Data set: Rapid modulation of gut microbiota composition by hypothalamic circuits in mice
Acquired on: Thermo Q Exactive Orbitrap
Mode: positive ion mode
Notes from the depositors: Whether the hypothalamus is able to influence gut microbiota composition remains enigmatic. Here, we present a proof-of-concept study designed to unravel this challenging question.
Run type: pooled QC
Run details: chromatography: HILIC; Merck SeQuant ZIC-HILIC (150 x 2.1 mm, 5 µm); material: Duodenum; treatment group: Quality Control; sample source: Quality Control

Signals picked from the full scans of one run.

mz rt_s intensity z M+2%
83.0708 638 4.3e4 - -
123.0440 638 3.8e4 - -
136.0481 638 3.5e4 - -
162.0552 641 3.6e5 - -
176.1281 641 1.5e5 - -
284.1603 641 1.0e5 - -
90.9766 641 7.7e4 - -
233.1131 641 7.0e4 - -
120.0696 645 9.6e5 - -
175.1071 645 2.4e5 - -
62.0732 645 8.3e4 - -
243.1827 648 1.9e5 - -
142.1226 651 1.6e5 - -
168.0766 651 6.1e4 - -
95.0564 651 5.2e4 - -
444.2444 651 5.1e4 - -
158.0964 651 4.8e4 - -
109.0716 651 4.7e4 - -
124.0884 651 4.7e4 - -
124.0587 651 3.8e4 - -
83.0733 651 3.3e4 - -
128.1013 651 2.1e4 - -
208.8839 654 9.0e5 - -
80.9867 654 6.3e5 - -
106.9506 654 1.5e5 - -
233.0783 654 8.8e4 - -
103.9552 654 6.0e4 - -
82.9849 654 5.1e4 - -
178.1226 654 5.0e4 - -
167.0927 654 3.3e4 - -
147.9834 654 2.8e4 - -
203.9320 658 8.7e5 - -
127.0190 658 4.6e5 - -
310.1758 658 2.9e5 - -
157.0972 658 1.9e5 - -
156.0421 658 1.6e5 - -
103.0866 658 8.4e4 - -
125.1074 658 4.9e4 - -
179.0637 658 4.1e4 - -
91.0290 658 3.0e4 - -
100.0757 661 9.6e5 - -
148.0038 661 4.8e5 - -
185.9597 661 2.7e5 - -
146.1651 661 2.6e5 - -
152.0221 661 2.1e5 - -
141.0658 661 1.9e5 - -
172.0967 661 9.4e4 - -
143.0814 661 7.9e4 - -
117.0658 667 6.2e5 - -
162.0760 667 5.7e5 - -
188.1029 667 3.8e5 - -
215.1389 667 3.6e5 - -
245.1858 667 2.5e5 - -
147.0761 667 2.1e5 - -
142.1225 667 1.9e5 - -
157.1085 667 1.7e5 - -
347.1921 667 1.6e5 - -
116.1070 667 1.3e5 - -
151.0835 667 1.2e5 - -
126.0662 667 5.7e4 - -
100.0393 667 4.8e4 - -
374.2029 667 3.7e4 - -
131.0815 670 9.5e5 - -
102.0550 670 8.4e5 - -
124.0726 670 6.9e5 - -
213.1232 670 6.6e5 - -
67.0418 670 6.1e5 - -
107.0654 670 5.6e5 - -
72.0808 670 4.4e5 - -
90.0323 670 3.5e5 - -
78.0672 670 3.4e5 - -
119.0897 670 2.7e5 - -
90.0312 670 2.6e5 - -
90.0596 670 2.6e5 - -
121.0647 670 2.4e5 - -
90.0501 670 2.2e5 - -
83.0805 670 2.1e5 - -
219.1336 670 1.7e5 - -
124.0789 670 1.3e5 - -
758.5680 670 1.2e5 - -
127.0801 670 1.1e5 - -
160.0967 670 7.1e4 - -
92.0368 670 6.4e4 - -
100.0756 674 9.3e5 - -
241.1543 674 9.2e5 1 -
93.0587 674 7.7e5 - -
111.0916 674 1.9e5 - -
125.0712 674 1.8e5 - -
120.0609 674 1.8e5 - -
164.0917 674 1.6e5 - -
112.0888 674 9.4e4 - -
147.1148 674 9.0e4 - -
329.3239 674 8.1e4 - -
75.0567 674 7.9e4 - -
92.0020 674 7.5e4 - -
114.1278 674 6.8e4 - -
357.3552 674 6.5e4 - -
228.1956 674 5.1e4 - -
117.1021 674 4.8e4 - -
80.0325 674 4.0e4 - -
73.0761 674 3.9e4 - -
247.0574 677 9.4e5 - -
87.0786 677 7.2e5 - -
285.1277 677 6.5e5 - -
72.0552 677 6.0e5 - -
66.0340 677 3.1e5 - -
115.0503 677 2.2e5 - -
130.0612 677 8.6e4 - -
107.0604 677 8.3e4 - -
372.3103 677 7.5e4 - -
354.3363 677 6.5e4 - -
300.2011 677 5.5e4 - -
175.1072 680 1.4e5 - -
245.1352 680 1.4e5 - -
128.0818 680 1.0e5 - -
201.1234 680 4.4e4 - -
189.1233 683 8.3e5 - -
144.1018 683 6.0e5 - -
138.0913 683 5.4e5 - -
83.0577 683 5.2e5 - -
96.0637 683 4.4e5 - -
132.1187 683 2.8e5 - -
80.0496 683 1.4e5 - -
160.0756 683 1.1e5 - -
97.0760 683 7.3e4 - -
102.1277 683 7.2e4 - -
180.9897 683 6.8e4 - -
212.1491 683 5.2e4 - -
90.9766 686 2.1e5 - -
107.9668 686 1.9e5 - -
92.0165 686 1.6e5 - -
114.0551 686 5.9e4 - -
173.0921 689 8.6e5 - -
192.0243 689 6.6e5 - -
122.0634 689 3.0e5 - -
84.0441 689 1.9e5 - -
177.1021 689 1.3e5 - -
198.0381 689 1.2e5 - -
214.0061 689 9.0e4 - -
270.1445 689 3.5e4 - -
136.0638 693 4.4e5 - -
153.0708 693 2.8e5 - -
171.0763 693 2.0e5 - -
149.0577 693 1.5e5 - -
95.0634 693 4.6e4 - -
146.0925 693 3.3e4 - -
269.1130 696 3.2e5 - -
179.0484 696 2.5e5 - -
219.0974 696 2.5e5 - -
114.0622 696 2.2e5 - -
243.1829 696 2.2e5 2 -
114.0627 696 1.8e5 - -
227.1249 696 1.8e5 - -
188.1281 696 9.6e4 - -
485.3584 696 9.5e4 - -
110.0599 696 8.3e4 - -
341.1813 696 6.6e4 - -
204.1230 696 2.7e4 - -
83.0693 696 2.6e4 - -
174.1277 696 2.5e4 - -
138.9952 696 2.5e4 - -
62.0603 699 7.6e5 - -
191.1025 699 4.9e5 - -
72.0809 699 3.5e5 - -
352.0546 699 3.4e5 - -
194.1023 699 2.9e5 - -
122.0713 699 1.9e5 - -
114.0333 699 8.4e4 - -
332.0687 699 8.4e4 - -
144.0477 699 7.8e4 - -
122.0270 699 6.6e4 - -
112.0757 699 4.8e4 - -
83.0404 702 2.1e5 - -
374.0365 702 1.8e5 - -
370.0519 702 1.7e5 - -
634.8761 706 5.5e5 - -
231.1702 706 4.4e5 - -
105.0467 706 2.9e5 - -
770.8503 706 2.5e5 - -
838.8396 706 1.7e5 - -
134.0188 706 1.6e5 - -
105.0366 706 9.5e4 - -
311.9287 706 4.4e4 - -
152.0818 706 4.3e4 - -
156.9637 706 3.7e4 - -
116.0671 706 3.5e4 - -
79.0428 709 9.1e5 - -
172.9797 709 8.8e5 - -
259.0275 709 8.1e5 - -
255.9777 709 7.0e5 - -
240.9669 709 5.3e5 - -
106.0393 709 5.0e5 - -
199.9905 709 4.6e5 - -
308.9542 709 4.5e5 - -
702.8636 709 3.6e5 - -
376.9415 709 3.0e5 - -
230.0956 709 2.9e5 - -
65.0130 709 2.8e5 - -
82.0264 709 1.4e5 - -
369.0067 709 1.0e5 - -
392.0337 709 8.2e4 - -
160.1331 709 5.7e4 - -
140.0685 709 5.2e4 - -
135.0028 709 4.7e4 - -
148.9353 709 4.6e4 - -
142.0863 709 4.1e4 - -
161.1073 709 3.8e4 - -
222.1487 709 3.3e4 - -
134.1061 709 2.2e4 - -
144.9821 712 9.8e5 - -
114.0619 712 2.4e5 - -
114.0696 712 1.9e5 - -
169.0584 712 1.6e5 - -
86.0712 712 1.3e5 - -
325.0429 712 1.1e5 - -
217.1045 712 1.0e5 - -
128.1433 712 6.9e4 - -
342.0694 712 6.2e4 - -
118.0659 712 6.0e4 - -
216.9225 712 5.2e4 - -
126.1277 712 4.6e4 - -
192.1018 712 4.6e4 - -
476.3059 712 4.2e4 - -
440.3367 712 4.1e4 - -
299.1825 712 3.3e4 - -
105.0738 712 3.2e4 - -
146.0812 715 8.6e5 1 35
117.0658 715 4.9e5 - -
146.1652 715 1.3e5 - -
120.0694 715 8.6e4 - -
126.0341 715 6.8e4 - -
131.1179 715 4.9e4 - -
81.0337 715 4.9e4 - -
129.0546 715 3.4e4 - -
173.1285 715 2.9e4 - -
123.0916 715 2.7e4 - -
83.0580 718 3.7e5 - -
166.0532 718 2.2e5 - -
191.1025 718 1.9e5 - -
77.0364 718 1.6e5 - -
172.0669 718 1.2e5 - -
150.0137 722 8.9e5 - -
154.0208 722 4.3e5 - -
114.0622 722 2.2e5 - -
116.0341 722 1.1e5 - -
87.0553 722 9.7e4 - -
114.0992 722 8.6e4 - -
172.0966 722 5.9e4 - -
139.0866 722 5.6e4 - -
194.1024 722 4.1e4 - -
81.0491 722 3.2e4 - -
109.0761 722 2.7e4 - -
98.0713 722 2.1e4 - -
79.9898 725 8.0e5 - -
74.0601 725 6.9e5 - -
276.9962 725 3.4e5 - -
115.0632 725 3.3e5 - -
114.0628 725 2.1e5 - -
203.1025 725 1.9e5 - -
78.0460 725 1.4e5 - -
142.1226 725 1.3e5 - -
109.0536 725 1.1e5 - -
92.0464 725 8.8e4 - -
152.0220 725 6.5e4 - -
204.1342 725 6.3e4 - -
124.0757 725 5.3e4 - -
65.0262 725 2.9e4 - -
123.0997 725 2.7e4 - -
185.0920 725 2.2e4 - -
183.0191 728 2.7e5 - -
114.0704 728 2.0e5 - -
216.9848 728 1.8e5 - -
173.0209 728 1.6e5 - -
150.0762 728 7.9e4 - -
277.1027 728 5.9e4 - -
238.0991 728 3.8e4 - -
159.1128 728 3.8e4 - -
758.5675 728 3.4e4 - -
333.0273 728 2.9e4 - -
117.0677 728 2.5e4 - -
104.0369 728 2.4e4 - -
146.0600 728 2.2e4 - -
502.4968 728 2.1e4 - -
178.0086 731 3.5e5 - -
83.0577 731 3.3e5 - -
244.1290 731 9.0e4 - -
251.0064 731 6.2e4 - -
96.0574 731 6.0e4 - -
267.9778 731 5.6e4 - -
262.9860 731 5.1e4 - -
205.0009 731 4.7e4 - -
267.9964 731 4.7e4 - -
306.1291 731 4.5e4 - -
114.0742 731 3.5e4 - -
98.9842 731 2.6e4 - -
73.0761 731 2.5e4 - -
786.5986 731 2.4e4 - -
212.0950 731 2.4e4 - -
226.9513 735 2.7e5 - -
130.0975 735 2.7e5 - -
221.1131 735 1.7e5 - -
240.0955 738 7.1e4 - -
98.0601 738 6.5e4 - -
81.0257 738 5.6e4 - -
137.0513 738 4.9e4 - -
238.9666 738 2.7e4 - -
533.3251 738 2.6e4 - -
215.1253 738 2.5e4 - -
155.0750 738 2.3e4 - -
249.1078 741 1.1e5 - -
95.0562 741 4.8e4 - -
230.2112 741 2.7e4 - -
137.0458 744 7.9e5 - -
94.0526 744 6.1e5 1 -
146.0811 744 5.3e5 - -
173.0784 744 1.9e5 - -
175.9542 744 1.3e5 - -
437.1333 744 1.2e5 - -
178.9926 744 9.7e4 - -
114.0338 744 7.9e4 - -
243.9415 744 7.7e4 - -
247.1649 744 6.6e4 - -
192.9443 744 6.5e4 - -
74.0713 744 6.2e4 - -
349.0542 744 5.7e4 - -
108.0575 744 4.3e4 - -
216.9225 744 3.5e4 - -
121.9744 744 3.3e4 - -
200.9746 744 3.3e4 - -
170.1175 744 3.2e4 - -
135.0028 744 3.2e4 - -
158.1539 744 2.8e4 - -
242.9251 744 2.6e4 - -
165.9255 744 2.5e4 - -
134.1063 744 2.2e4 - -
107.9668 747 4.8e5 - -
114.0628 747 2.2e5 - -
205.0819 747 1.6e5 - -
148.9934 747 1.5e5 - -
162.0583 747 4.2e4 - -
304.8940 747 4.1e4 - -
126.0914 747 3.5e4 - -
302.0633 747 3.5e4 - -
105.0698 747 2.7e4 - -
282.2788 747 2.4e4 - -
174.9380 747 2.3e4 - -
177.0870 751 5.9e5 - -
95.0635 751 4.5e4 - -
230.1134 751 3.3e4 - -
204.0867 754 8.4e4 - -
159.0764 757 9.2e5 - -
214.0587 757 1.5e5 - -
66.0340 760 2.3e5 - -
401.2867 760 1.4e5 - -
165.0881 760 4.3e4 - -
72.0445 760 2.3e4 - -
82.0481 763 8.4e5 - -
260.0268 763 5.9e5 - -
62.0603 763 4.8e5 - -
242.1149 763 3.9e5 - -
129.1022 763 3.0e5 - -
198.0525 763 3.0e5 - -
122.0812 763 2.8e5 - -
498.3396 763 2.0e5 1 -
170.0923 763 1.9e5 - -
121.0648 763 1.2e5 - -
195.0027 763 8.0e4 - -
415.2911 763 6.9e4 - -
165.1121 763 2.2e4 - -
84.0574 767 4.8e5 - -
453.2817 767 3.8e5 - -
83.0804 767 1.8e5 - -
146.0923 767 1.4e5 - -
114.0982 767 7.6e4 - -
249.6732 767 5.6e4 - -
188.1393 767 3.0e4 - -
132.1071 767 2.7e4 - -
159.1240 767 2.5e4 - -
251.1851 767 2.2e4 - -
190.1075 767 2.0e4 - -
226.1646 767 2.0e4 - -
234.1083 770 2.4e5 - -
314.1230 770 1.8e5 - -
276.1187 770 1.6e5 - -
113.1073 770 1.4e5 - -
182.1539 770 2.2e4 - -
522.2030 773 3.3e5 1 -
527.1581 773 2.1e5 - -
148.0968 773 1.3e5 - -
89.0703 773 1.0e5 - -
177.0869 776 2.5e5 - -
137.0458 780 8.6e5 - -
218.1134 780 5.2e5 - -
207.0975 780 4.2e5 - -
240.0953 780 2.9e5 - -
242.1149 780 2.0e5 - -
132.0655 780 1.4e5 - -
252.1438 780 1.0e5 - -
306.2787 780 3.9e4 - -
175.1073 780 3.5e4 - -
